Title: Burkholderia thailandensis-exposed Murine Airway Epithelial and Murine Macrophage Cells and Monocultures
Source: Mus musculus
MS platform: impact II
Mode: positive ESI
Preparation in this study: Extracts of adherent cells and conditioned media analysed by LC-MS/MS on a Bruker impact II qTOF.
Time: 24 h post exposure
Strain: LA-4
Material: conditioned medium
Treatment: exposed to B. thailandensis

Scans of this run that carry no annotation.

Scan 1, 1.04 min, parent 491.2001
160.0419	100.0
491.2012	22.7
176.0698	20.0
162.0754	15.7
289.1384	14.7
114.0366	14.3
217.0632	13.9
307.1485	11.7
271.1285	10.5
482.1965	7.3
220.0424	6.8
144.0649	6.7
335.1055	5.9
411.6827	4.5
187.1068	4.0
337.1399	3.1
402.6772	3.0
473.1906	2.9
241.1173	2.7
325.1598	2.6
120.0796	2.4
97.0274	2.3
91.0536	2.1

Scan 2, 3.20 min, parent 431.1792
160.0416	100.0
114.0366	21.0
163.1077	16.5
186.0755	16.0
366.1862	12.9
217.0628	12.8
204.0855	9.2
144.0647	7.6
126.0540	7.2
335.1061	5.6
91.0534	4.1
193.0973	3.9

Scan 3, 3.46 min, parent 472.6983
160.0421	100.0
287.1234	26.2
143.0806	21.8
114.0372	21.4
176.0700	17.7
449.2239	17.2
217.0643	16.7
245.1128	15.0
162.0759	12.5
472.6995	8.0
335.1059	7.6
148.0746	7.6
91.0535	4.4

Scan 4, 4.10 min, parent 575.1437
353.1158	100.0
160.0419	81.2
174.0577	58.6
309.1262	39.9
416.0936	37.5
217.0635	28.3
241.0310	22.3
128.0521	19.8
176.0695	18.4
177.1015	11.0
114.0368	9.9
91.0537	6.4
120.0107	5.8
202.0303	4.7

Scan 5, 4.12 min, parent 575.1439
353.1154	100.0
160.0417	87.6
174.0575	61.0
309.1259	49.7
416.0932	35.4
217.0632	34.7
241.0300	22.4
128.0520	22.0
176.0701	16.1
177.1010	10.2
114.0364	9.1
202.0313	3.9

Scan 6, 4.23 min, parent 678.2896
147.0909	100.0
678.2906	85.4
359.0994	23.6
325.1225	6.7
456.7233	4.0

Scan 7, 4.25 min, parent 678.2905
147.0909	100.0
678.2903	69.8
359.0997	20.2
456.7250	4.7
325.1221	3.0

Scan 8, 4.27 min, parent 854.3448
147.0907	100.0
678.2897	99.9
359.0992	92.4
353.1158	40.0
309.1251	12.0
635.7715	4.8
456.7214	3.1

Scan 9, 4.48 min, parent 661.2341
309.1259	100.0
174.0576	41.6
353.1155	18.0
128.0523	9.7
160.0423	8.9
177.1018	7.5
263.1210	7.4
136.0750	4.2

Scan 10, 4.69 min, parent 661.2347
309.1263	100.0
174.0578	38.5
353.1163	15.9
160.0420	9.0
128.0526	9.0
263.1208	7.5
177.1016	6.1
136.0752	4.7

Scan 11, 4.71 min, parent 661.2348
309.1260	100.0
174.0576	37.9
353.1155	16.5
128.0521	10.1
160.0419	8.5
263.1207	7.4
177.1016	6.5
136.0752	3.9

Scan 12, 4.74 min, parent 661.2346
309.1258	100.0
174.0574	37.6
353.1157	16.4
128.0522	9.4
160.0419	8.6
263.1206	7.4
177.1014	6.1
136.0750	3.6

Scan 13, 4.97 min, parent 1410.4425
353.1162	100.0
354.1194	18.0
705.2257	17.6
309.1263	6.7
160.0421	4.3
1057.3354	3.3

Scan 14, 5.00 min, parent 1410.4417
353.1159	100.0
705.2255	18.7
354.1191	17.3
309.1263	6.4
160.0419	4.9
1057.3339	4.0

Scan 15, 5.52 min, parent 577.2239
160.0417	100.0
577.2247	26.5
162.0756	21.6
176.0704	19.9
217.0637	15.9
114.0363	10.6
335.1055	8.8
355.0626	8.4
144.0647	7.2
193.0950	2.7
91.0536	2.1

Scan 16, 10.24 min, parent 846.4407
437.1928	100.0
119.0845	71.1
415.2103	37.8
135.0795	24.0
432.2373	18.5
281.1368	8.3
434.1850	5.7
147.0639	4.2
641.2870	3.1

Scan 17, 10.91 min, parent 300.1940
300.1950	100.0
172.0745	13.2
198.0901	10.3
184.0746	6.8
144.0807	6.6
212.1056	5.1

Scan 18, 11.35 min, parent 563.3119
104.1064	100.0
563.3129	48.3
507.2471	38.4
146.9813	18.8
343.1935	5.2

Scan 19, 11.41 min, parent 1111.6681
1111.6715	100.0
184.0726	97.5
104.1063	87.1
544.3395	61.3
568.3396	52.6
1109.6539	6.1
507.2494	4.7
566.3225	4.4

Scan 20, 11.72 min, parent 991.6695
496.3404	100.0
184.0727	63.2
991.6732	55.8
104.1065	46.4
497.3435	25.3
478.3301	8.2
185.0759	3.3
258.1096	2.4
105.1097	2.3

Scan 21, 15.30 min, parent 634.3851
282.2779	100.0
217.0633	54.1
335.1048	40.0
634.3865	38.2
160.0417	15.5
176.0706	7.3
70.0643	4.2

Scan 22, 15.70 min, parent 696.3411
637.3047	100.0
581.2433	42.4
393.0868	33.6
525.1808	22.9
337.0236	21.2
659.2872	10.9
147.1158	5.2
239.0462	4.6

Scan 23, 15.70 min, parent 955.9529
637.3057	100.0
581.2437	29.9
525.1812	2.4

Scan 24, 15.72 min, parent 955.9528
637.3058	100.0
581.2439	28.9
525.1811	2.9

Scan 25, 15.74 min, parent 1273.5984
637.3065	100.0
638.3103	40.0
1273.6053	29.6
581.2441	17.1
639.3124	8.0

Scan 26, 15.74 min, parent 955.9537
637.3058	100.0
581.2433	31.1
525.1821	2.6

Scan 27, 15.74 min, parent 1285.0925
637.3062	100.0
659.2880	66.3
1273.6040	43.1
1285.0969	18.2
966.9453	12.2
581.2439	10.5

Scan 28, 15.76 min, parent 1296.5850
659.2867	100.0
1296.5880	48.9
660.2899	35.9
977.9368	17.9
637.3051	5.0

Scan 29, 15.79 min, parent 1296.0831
659.2859	100.0
660.2900	33.6
977.9371	19.9
637.3041	6.3
1293.6041	4.3
975.4596	2.1

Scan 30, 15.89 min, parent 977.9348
659.2874	100.0
977.9376	95.5
637.3055	18.3
975.4586	5.1

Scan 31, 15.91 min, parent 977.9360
659.2863	100.0
977.9375	80.8
660.2904	34.0
637.3060	14.5
339.2859	2.8

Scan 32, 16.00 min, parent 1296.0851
659.2863	100.0
660.2899	36.7
977.9358	24.7
637.3024	3.3

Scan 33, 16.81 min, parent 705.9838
184.0726	100.0
705.9844	29.7
89.0595	7.5

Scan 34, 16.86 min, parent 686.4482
686.4485	100.0
184.0723	29.1
684.4698	10.1
89.0588	2.5

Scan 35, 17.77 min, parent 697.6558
184.0726	100.0
360.3226	90.2
86.0959	4.7

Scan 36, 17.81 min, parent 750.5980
413.2648	100.0
184.0721	25.0
301.1397	11.3

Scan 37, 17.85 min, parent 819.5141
429.2392	100.0
184.0725	66.9
124.9987	2.2

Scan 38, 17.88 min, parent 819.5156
429.2397	100.0
184.0727	82.6
86.0958	3.5

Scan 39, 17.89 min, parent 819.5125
429.2397	100.0
184.0725	88.6
86.0955	3.6

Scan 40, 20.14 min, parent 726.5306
119.0849	100.0
726.5323	35.7
146.9816	11.3
681.4738	10.2
86.0958	4.4

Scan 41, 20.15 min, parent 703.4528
703.4544	100.0
184.0725	47.7
86.0961	1.0

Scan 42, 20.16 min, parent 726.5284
119.0847	100.0
726.5321	38.5
146.9811	14.1
542.4904	10.2
681.4719	8.8
86.0959	4.2

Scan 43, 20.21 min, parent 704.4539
184.0726	100.0
704.4578	18.1
